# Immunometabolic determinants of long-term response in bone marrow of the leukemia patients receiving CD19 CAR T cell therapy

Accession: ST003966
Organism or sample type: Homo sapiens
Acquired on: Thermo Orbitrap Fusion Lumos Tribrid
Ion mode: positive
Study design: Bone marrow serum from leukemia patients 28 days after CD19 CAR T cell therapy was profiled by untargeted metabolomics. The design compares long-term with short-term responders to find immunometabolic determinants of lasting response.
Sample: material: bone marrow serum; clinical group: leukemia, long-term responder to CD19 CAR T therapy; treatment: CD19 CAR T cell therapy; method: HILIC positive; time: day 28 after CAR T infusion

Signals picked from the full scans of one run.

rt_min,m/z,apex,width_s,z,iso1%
3.03,87.1776,1.8e5,4,-,-
3.04,424.3423,4.6e5,64,-,-
3.04,87.3999,2.8e5,18,-,-
3.04,752.5576,2.6e5,19,-,-
3.04,87.4015,1.8e5,9,-,-
3.05,774.5975,2.8e5,14,-,-
3.05,746.6049,3.2e5,16,-,-
3.05,790.6209,2.8e5,16,-,-
3.05,542.3228,1.7e5,4,-,-
3.05,499.3481,1.6e5,6,-,-
3.06,87.1759,3.4e5,10,-,-
3.06,388.2542,2.5e5,12,-,-
3.07,178.2889,1.6e6,5,-,-
3.07,87.2875,1.8e5,14,-,-
3.07,496.4197,1.7e5,5,-,-
3.08,157.0760,1.6e5,7,-,-
3.09,272.1646,2.8e5,14,-,-
3.09,394.3526,2.6e5,28,-,-
3.09,704.5784,2.0e5,7,-,-
3.10,754.5376,6.8e5,10,1,55
3.10,186.9951,1.8e5,4,-,-
3.10,718.5738,1.6e5,7,-,-
3.11,114.0913,1.0e6,28,-,-
3.11,772.5840,6.0e5,15,-,-
3.11,770.5679,2.5e5,15,-,-
3.11,167.0855,1.8e5,13,-,-
3.11,344.2279,1.6e5,7,-,-
3.12,747.6090,1.8e5,12,-,-
3.12,319.2845,1.7e5,38,-,-
3.13,83.0603,1.9e6,6,-,-
3.13,84.5093,3.3e5,16,-,-
3.14,773.5877,3.3e5,15,-,-
3.14,251.1853,2.4e5,43,-,-
3.14,482.4050,1.8e5,3,-,-
3.15,744.5897,4.0e5,19,1,63
3.15,186.2217,2.0e5,15,-,-
3.16,83.0603,1.9e6,2,1,9
3.17,178.2908,1.5e6,6,-,-
3.17,124.9998,2.5e5,20,-,-
3.17,84.6209,2.5e5,12,-,-
3.17,342.2638,2.2e5,55,-,-
3.17,468.3890,1.8e5,7,-,-
3.17,364.1573,1.6e5,4,-,-
3.18,763.5939,5.4e5,15,-,-
3.18,84.3984,2.5e5,19,-,-
3.19,84.2853,1.6e6,13,-,-
3.19,84.2869,6.7e5,13,-,-
3.19,84.3967,5.9e5,14,-,-
3.19,329.1132,4.8e5,25,-,-
3.19,200.9967,2.3e5,22,-,-
3.19,313.1183,2.2e5,23,-,-
3.19,122.0938,2.0e5,49,-,-
3.20,746.5685,4.7e5,15,-,-
3.20,724.5275,3.2e5,10,-,-
3.20,745.5570,2.2e5,16,-,-
3.21,124.0869,1.6e6,11,-,-
3.22,83.0603,1.9e6,3,-,-
3.22,84.5107,1.8e5,8,-,-
3.22,526.4310,1.6e5,19,-,-
3.24,171.1492,5.4e5,170,-,-
3.24,482.4049,2.4e5,14,-,-
3.24,253.0227,2.1e5,8,-,-
3.24,747.5729,1.9e5,12,-,-
3.24,322.2953,2.8e5,66,-,-
3.24,664.4574,1.7e5,3,-,-
3.25,235.1189,1.6e5,10,-,-
3.26,178.2878,1.4e6,4,-,-
3.26,144.9822,1.3e6,101,-,-
3.26,113.0709,4.9e5,19,-,-
3.26,398.3264,4.2e5,53,-,-
3.26,95.0603,3.2e5,53,-,-
3.26,158.9641,2.8e5,6,-,-
3.26,133.0760,2.7e5,27,-,-
3.27,178.2905,9.6e5,5,-,-
3.27,104.9923,3.7e5,8,-,-
3.27,268.9986,3.0e5,18,-,-
3.27,333.1447,2.6e5,9,-,-
3.27,379.1744,2.0e5,41,-,-
3.27,277.1545,1.8e5,46,-,-
3.27,214.1801,1.6e5,25,-,-
3.28,400.3422,8.5e5,73,1,32
3.28,272.1502,1.8e5,25,-,-
3.29,146.9804,5.7e5,71,-,-
3.29,429.1824,2.4e5,10,-,-
3.29,276.1957,1.9e5,7,-,-
3.30,744.5532,5.1e5,13,-,-
3.30,264.1757,2.3e5,3,-,-
3.30,214.1437,2.1e5,11,-,-
3.31,149.0709,8.4e5,107,1,14
3.31,731.5411,7.1e5,13,-,-
3.31,416.2644,3.1e5,50,-,-
3.31,178.1227,1.6e5,33,-,-
3.32,380.1677,5.6e5,42,-,-
3.32,768.5526,4.9e5,11,-,-
3.32,151.0614,4.5e5,3,-,-
3.32,248.1282,3.0e5,17,-,-
3.32,300.2018,2.7e5,19,-,-
3.32,301.1185,2.0e5,18,-,-
3.32,424.3632,2.0e5,43,-,-
3.32,247.0884,2.0e5,43,-,-
